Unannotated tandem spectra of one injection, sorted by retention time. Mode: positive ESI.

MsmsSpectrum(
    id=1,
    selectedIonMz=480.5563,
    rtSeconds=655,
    peakList=[(149.099, 17), (218.151, 16), (343.049, 17), (423.438, 17), (441.508, 100), (442.513, 42), (475.024, 22), (477.534, 23), (477.999, 20), (479.007, 16)]
)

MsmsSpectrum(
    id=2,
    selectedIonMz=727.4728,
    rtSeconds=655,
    peakList=[(159.039, 67), (167.179, 53), (198.065, 45), (253.000, 56), (279.058, 44), (321.023, 76), (381.152, 49), (593.092, 44), (670.282, 44), (685.760, 100)]
)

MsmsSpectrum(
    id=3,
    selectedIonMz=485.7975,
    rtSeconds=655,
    peakList=[(227.060, 80), (294.784, 47), (309.321, 43), (441.505, 57), (442.512, 100), (443.518, 72), (482.539, 43), (482.784, 48), (483.492, 87), (483.554, 82)]
)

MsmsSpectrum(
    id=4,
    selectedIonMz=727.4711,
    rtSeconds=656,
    peakList=[(147.154, 68), (184.984, 100), (363.108, 64), (371.433, 63), (385.385, 68), (389.032, 100), (431.128, 72), (457.058, 63), (520.666, 72), (685.768, 79)]
)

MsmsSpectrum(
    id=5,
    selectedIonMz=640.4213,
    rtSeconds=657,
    peakList=[(198.077, 79), (227.056, 89), (274.273, 63), (438.089, 64), (517.749, 57), (569.581, 99), (570.589, 100), (570.871, 64), (574.158, 61), (637.705, 65)]
)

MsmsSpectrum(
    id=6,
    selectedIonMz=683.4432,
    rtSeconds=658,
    peakList=[(147.181, 43), (159.041, 100), (264.220, 50), (289.233, 54), (329.312, 50), (363.103, 69), (389.064, 46), (414.986, 51), (613.635, 60), (681.740, 76)]
)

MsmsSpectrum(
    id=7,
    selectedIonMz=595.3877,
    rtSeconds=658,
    peakList=[(100.894, 42), (171.141, 46), (217.210, 62), (227.061, 81), (243.248, 47), (363.110, 45), (375.381, 44), (525.541, 86), (547.529, 46), (593.659, 100)]
)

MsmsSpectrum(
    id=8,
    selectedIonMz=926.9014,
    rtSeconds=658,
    peakList=[(227.062, 7), (455.544, 4), (494.803, 100), (495.807, 27), (496.811, 12), (508.833, 6), (509.821, 5), (714.815, 4), (859.960, 7), (908.990, 6)]
)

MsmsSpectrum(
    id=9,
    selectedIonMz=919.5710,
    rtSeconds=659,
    peakList=[(477.491, 63), (503.479, 34), (506.510, 51), (518.482, 43), (519.518, 34), (535.519, 51), (563.538, 100), (564.546, 43), (578.561, 47), (622.571, 42)]
)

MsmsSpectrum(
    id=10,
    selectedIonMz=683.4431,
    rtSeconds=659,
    peakList=[(227.059, 100), (266.093, 34), (275.013, 29), (297.247, 36), (465.463, 31), (613.633, 71), (613.683, 31), (613.767, 31), (643.750, 37), (679.806, 35)]
)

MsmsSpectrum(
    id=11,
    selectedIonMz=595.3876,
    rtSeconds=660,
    peakList=[(159.040, 55), (227.062, 83), (252.999, 91), (363.097, 72), (389.042, 42), (431.112, 42), (456.540, 74), (457.062, 44), (525.543, 100), (593.637, 58)]
)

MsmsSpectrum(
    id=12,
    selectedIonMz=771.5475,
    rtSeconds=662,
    peakList=[(159.040, 16), (227.061, 100), (266.088, 15), (363.102, 38), (431.122, 94), (432.119, 15), (499.144, 53), (567.158, 36), (635.172, 23), (703.192, 12)]
)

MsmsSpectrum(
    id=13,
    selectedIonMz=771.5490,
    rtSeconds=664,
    peakList=[(159.039, 37), (227.061, 100), (363.100, 17), (431.121, 71), (432.130, 17), (470.141, 15), (499.137, 21), (567.156, 23), (635.184, 19), (703.196, 17)]
)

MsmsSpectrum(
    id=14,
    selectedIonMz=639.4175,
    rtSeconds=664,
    peakList=[(227.059, 100), (301.266, 63), (301.321, 67), (363.120, 64), (559.560, 76), (560.813, 79), (569.583, 74), (570.586, 93), (574.597, 63), (637.689, 93)]
)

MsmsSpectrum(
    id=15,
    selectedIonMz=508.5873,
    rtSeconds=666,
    peakList=[(189.185, 58), (437.446, 85), (441.513, 100), (442.514, 60), (467.036, 60), (497.051, 59), (505.522, 90), (506.061, 63), (506.453, 65), (506.808, 66)]
)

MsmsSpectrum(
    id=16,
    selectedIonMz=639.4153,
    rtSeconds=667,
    peakList=[(122.004, 64), (210.218, 64), (219.225, 63), (431.126, 64), (480.774, 64), (529.516, 69), (568.594, 61), (569.593, 100), (596.655, 63), (606.675, 65)]
)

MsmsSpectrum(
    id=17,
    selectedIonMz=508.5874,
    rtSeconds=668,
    peakList=[(133.150, 34), (266.100, 34), (371.345, 51), (417.943, 33), (428.497, 33), (439.371, 46), (441.508, 100), (442.510, 53), (469.544, 36), (506.812, 77)]
)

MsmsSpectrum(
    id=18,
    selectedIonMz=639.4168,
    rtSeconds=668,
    peakList=[(222.082, 36), (227.063, 100), (228.067, 41), (266.089, 54), (271.200, 32), (287.282, 32), (402.119, 32), (432.276, 37), (569.582, 55), (637.543, 34)]
)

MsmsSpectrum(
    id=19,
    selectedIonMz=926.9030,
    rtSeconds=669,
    peakList=[(227.058, 26), (363.102, 15), (494.805, 100), (495.805, 54), (496.807, 12), (508.825, 21), (797.144, 12), (859.973, 13), (923.008, 15), (924.015, 15)]
)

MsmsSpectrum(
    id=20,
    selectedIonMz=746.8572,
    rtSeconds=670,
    peakList=[(227.058, 4), (653.638, 3), (654.666, 3), (693.679, 8), (694.683, 4), (695.704, 3), (709.722, 100), (710.726, 34), (711.726, 21), (714.691, 3)]
)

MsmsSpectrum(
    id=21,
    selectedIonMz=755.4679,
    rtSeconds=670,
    peakList=[(266.092, 7), (363.102, 10), (695.681, 14), (696.672, 8), (710.723, 44), (711.723, 100), (712.723, 78), (713.724, 21), (714.718, 7), (753.873, 7)]
)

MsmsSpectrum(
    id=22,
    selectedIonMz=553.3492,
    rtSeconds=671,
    peakList=[(156.155, 7), (217.217, 8), (441.432, 14), (492.796, 7), (497.517, 100), (498.522, 52), (499.524, 9), (508.789, 11), (550.895, 13), (551.622, 66)]
)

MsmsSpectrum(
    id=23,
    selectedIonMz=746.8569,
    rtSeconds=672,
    peakList=[(227.062, 3), (363.103, 3), (581.614, 3), (653.636, 4), (683.768, 4), (695.659, 3), (709.722, 100), (710.725, 30), (711.721, 21), (745.188, 3)]
)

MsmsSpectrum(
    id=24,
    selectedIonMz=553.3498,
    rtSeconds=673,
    peakList=[(217.030, 10), (302.276, 8), (331.323, 12), (441.438, 10), (492.784, 12), (497.517, 41), (550.822, 9), (550.893, 31), (551.619, 100), (551.799, 9)]
)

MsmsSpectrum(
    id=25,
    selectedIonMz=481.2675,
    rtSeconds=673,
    peakList=[(210.213, 29), (227.055, 37), (243.223, 30), (304.162, 30), (339.387, 33), (345.388, 28), (441.508, 100), (442.517, 61), (447.975, 35), (479.480, 57)]
)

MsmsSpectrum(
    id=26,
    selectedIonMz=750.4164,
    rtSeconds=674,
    peakList=[(227.060, 11), (693.681, 9), (695.674, 9), (709.721, 100), (710.724, 43), (711.720, 82), (712.723, 30), (713.729, 9), (747.201, 10), (748.209, 16)]
)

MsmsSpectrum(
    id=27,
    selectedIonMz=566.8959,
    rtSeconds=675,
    peakList=[(159.040, 80), (183.225, 18), (227.058, 100), (295.080, 32), (301.318, 17), (363.100, 72), (423.959, 17), (431.123, 78), (523.808, 31), (564.570, 19)]
)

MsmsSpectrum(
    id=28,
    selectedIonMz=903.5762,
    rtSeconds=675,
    peakList=[(115.908, 24), (159.041, 31), (227.059, 100), (460.450, 32), (492.491, 32), (520.498, 37), (567.156, 26), (607.569, 29), (635.179, 47), (703.191, 26)]
)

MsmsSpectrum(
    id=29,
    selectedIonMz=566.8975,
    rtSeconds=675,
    peakList=[(122.154, 27), (159.039, 93), (227.058, 88), (295.082, 39), (363.100, 100), (431.120, 89), (435.402, 24), (500.452, 22), (563.655, 28), (564.884, 24)]
)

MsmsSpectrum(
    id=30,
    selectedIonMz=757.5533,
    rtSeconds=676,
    peakList=[(159.041, 35), (227.059, 47), (266.082, 18), (339.269, 16), (395.289, 17), (431.126, 31), (501.161, 19), (712.725, 40), (713.726, 59), (755.821, 100)]
)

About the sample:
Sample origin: Cyanobacteria
Acquired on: maXis
Study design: A library of chromatographic fractions from cyanobacteria collections was profiled by LC-MS/MS for molecular networking and natural product discovery. Runs are plate-well fractions plus DMSO and solvent blanks; no treatment comparison is designed.
Preparation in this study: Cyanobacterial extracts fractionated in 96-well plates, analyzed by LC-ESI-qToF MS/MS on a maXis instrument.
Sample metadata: method: LC-ESI-qToF MS/MS, maXis
Project: Cyanobacteria
